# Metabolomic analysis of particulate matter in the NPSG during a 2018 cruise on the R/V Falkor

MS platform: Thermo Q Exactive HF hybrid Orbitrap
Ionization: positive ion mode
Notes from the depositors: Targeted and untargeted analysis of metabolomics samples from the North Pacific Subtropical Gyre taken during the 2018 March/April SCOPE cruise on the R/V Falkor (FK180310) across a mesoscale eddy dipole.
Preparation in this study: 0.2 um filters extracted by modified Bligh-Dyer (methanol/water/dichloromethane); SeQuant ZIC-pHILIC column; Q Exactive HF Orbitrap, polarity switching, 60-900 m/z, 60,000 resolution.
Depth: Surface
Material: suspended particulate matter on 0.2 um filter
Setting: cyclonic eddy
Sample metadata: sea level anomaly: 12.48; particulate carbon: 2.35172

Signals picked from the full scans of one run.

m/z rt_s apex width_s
330.191 16 1.4e5 74
346.186 16 1.4e5 78
406.280 16 1.3e5 54
478.302 16 1.2e5 51
422.239 16 1.1e5 88
446.275 16 9.4e4 62
335.226 16 8.4e4 56
426.270 16 8.1e4 51
376.270 16 7.6e4 60
416.264 16 6.9e4 51
191.107 16 6.1e4 9
367.252 16 6.0e4 23
480.281 16 5.9e4 27
504.317 16 5.3e4 8
420.295 16 5.0e4 12
492.317 16 4.6e4 9
402.249 17 1.2e5 61
450.307 17 1.0e5 46
396.223 17 8.7e4 385
440.286 17 7.6e4 40
347.227 17 7.1e4 53
431.385 17 6.5e4 24
309.211 17 6.0e4 12
222.149 17 4.9e4 16
391.253 18 5.1e4 17
286.202 18 5.0e4 12
344.207 19 1.2e5 100
390.285 19 7.6e4 51
407.248 19 6.1e4 41
420.224 19 6.0e4 20
185.154 19 5.9e4 7
379.216 19 5.5e4 25
318.155 19 5.3e4 16
508.313 19 5.3e4 24
302.196 20 2.0e5 119
464.286 20 1.2e5 54
143.107 20 5.6e4 6
119.069 20 5.1e4 12
284.150 20 4.9e4 9
337.206 21 1.2e5 118
342.108 21 8.9e4 50
432.259 21 8.9e4 139
316.248 21 6.7e4 19
430.280 21 6.1e4 36
406.244 22 2.5e5 74
288.181 22 2.4e5 380
332.243 22 1.2e5 55
462.307 22 9.9e4 56
409.263 22 9.1e4 59
448.254 22 8.9e4 130
476.286 22 8.1e4 86
344.243 22 5.6e4 20
423.279 22 5.4e4 14
138.055 23 4.9e4 11
180.045 23 4.7e4 8
338.181 25 5.3e4 17
273.170 25 4.8e4 7
362.181 27 5.6e4 37
198.113 27 4.7e4 5
395.248 29 5.2e4 7
506.297 30 4.9e4 9
328.212 30 4.7e4 21
149.117 31 9.7e4 140
286.165 31 8.9e4 121
398.994 31 7.4e4 73
184.105 31 5.2e4 7
127.112 31 4.8e4 5
106.066 32 6.7e4 98
172.116 32 5.1e4 15
243.207 32 5.0e4 7
214.108 32 4.8e4 10
140.107 33 4.2e4 6
295.194 34 4.8e4 8
103.956 35 5.5e4 7
143.107 35 4.7e4 10
412.255 35 4.6e4 8
84.056 35 4.6e4 17
340.197 36 5.2e4 10
379.253 36 4.8e4 13
391.253 36 4.3e4 11
157.170 37 5.8e4 27
216.160 37 4.9e4 16
374.217 38 1.1e5 369
244.191 38 5.9e4 36
357.968 39 7.6e4 45
305.179 39 5.4e4 8
393.268 39 5.0e4 22
393.232 42 5.8e4 17
87.056 43 4.9e4 6
339.264 44 5.1e4 9
323.189 44 4.5e4 7
184.105 44 5.2e4 11
96.089 45 4.5e4 8
466.265 46 7.9e4 64
424.291 46 6.2e4 18
289.165 46 5.0e4 5
157.123 47 5.2e4 9
167.118 47 5.0e4 9
180.045 49 5.2e4 11
338.181 49 4.8e4 11
492.281 50 5.7e4 8
284.150 50 5.1e4 29
343.212 50 5.0e4 6
203.092 50 4.7e4 9
140.143 50 4.4e4 5
268.155 51 6.5e4 121
152.082 51 5.5e4 40
420.224 51 5.4e4 19
138.055 51 5.4e4 25
214.108 51 5.1e4 29
227.212 52 1.0e5 384
187.144 52 6.7e4 79
230.175 52 4.6e4 11
300.181 53 7.2e4 350
340.197 53 5.0e4 16
225.123 54 7.0e4 93
139.086 54 6.7e4 44
393.232 54 5.7e4 7
117.103 54 4.3e4 5
112.051 55 4.9e4 7
249.185 58 5.1e4 7
406.208 58 5.7e4 17
153.102 58 5.7e4 78
317.160 58 5.0e4 11
93.041 59 5.9e4 76
172.116 59 5.6e4 37
138.055 59 5.3e4 8
84.012 59 4.7e4 13
85.029 61 4.3e4 6
73.532 64 5.8e4 7
231.116 64 4.9e4 6
281.138 65 5.3e4 35
393.232 65 5.2e4 8
147.081 65 4.7e4 10
244.118 65 4.4e4 9
362.182 67 5.6e4 5
420.223 67 5.4e4 37
338.181 67 5.1e4 24
167.118 67 4.8e4 16
373.094 67 4.5e4 6
492.281 68 5.5e4 19
137.133 68 4.9e4 21
243.159 68 4.9e4 15
126.092 68 4.2e4 18
89.072 69 2.3e5 4
140.082 69 1.9e5 4
113.071 69 1.4e5 10
87.056 69 1.3e5 5
117.103 69 8.7e4 28
122.071 69 8.6e4 84
84.056 69 7.8e4 13
152.082 69 7.5e4 94
394.208 69 5.0e4 14
317.160 69 4.5e4 6
327.142 69 4.3e4 9
240.123 71 6.0e4 53
223.097 71 5.2e4 21
205.122 71 5.0e4 23
230.175 72 5.3e4 22
288.144 72 5.0e4 15
110.105 73 4.3e4 12
97.040 75 5.4e4 6
222.149 76 6.0e4 55
99.092 76 4.8e4 6
218.103 76 4.8e4 9
137.107 77 5.6e4 35
265.143 77 5.2e4 6
173.081 77 5.1e4 17
362.181 77 5.0e4 12
198.113 77 4.2e4 9
315.301 78 4.8e4 18
240.142 78 3.9e4 9
140.079 81 5.3e4 15
256.155 81 4.6e4 8
118.123 81 4.1e4 5
343.174 82 7.1e4 102
200.128 82 4.1e4 12
138.055 83 4.8e4 16
346.259 83 4.7e4 15
220.154 83 4.7e4 12
142.123 83 4.5e4 27
323.186 84 5.5e4 16
71.050 84 5.2e4 31
295.153 84 4.8e4 5
406.208 84 4.6e4 13
379.216 84 4.6e4 6
212.136 84 4.5e4 9
309.169 84 4.5e4 10
180.045 85 6.5e4 36
373.093 85 6.4e4 20
223.097 85 5.9e4 7
214.107 85 5.2e4 26
236.149 85 4.5e4 8
327.142 85 4.1e4 7
232.118 86 5.8e4 59
340.197 86 4.3e4 6
157.170 87 5.4e4 10
118.123 89 4.5e4 4
220.118 90 5.3e4 28
325.164 91 6.0e4 47
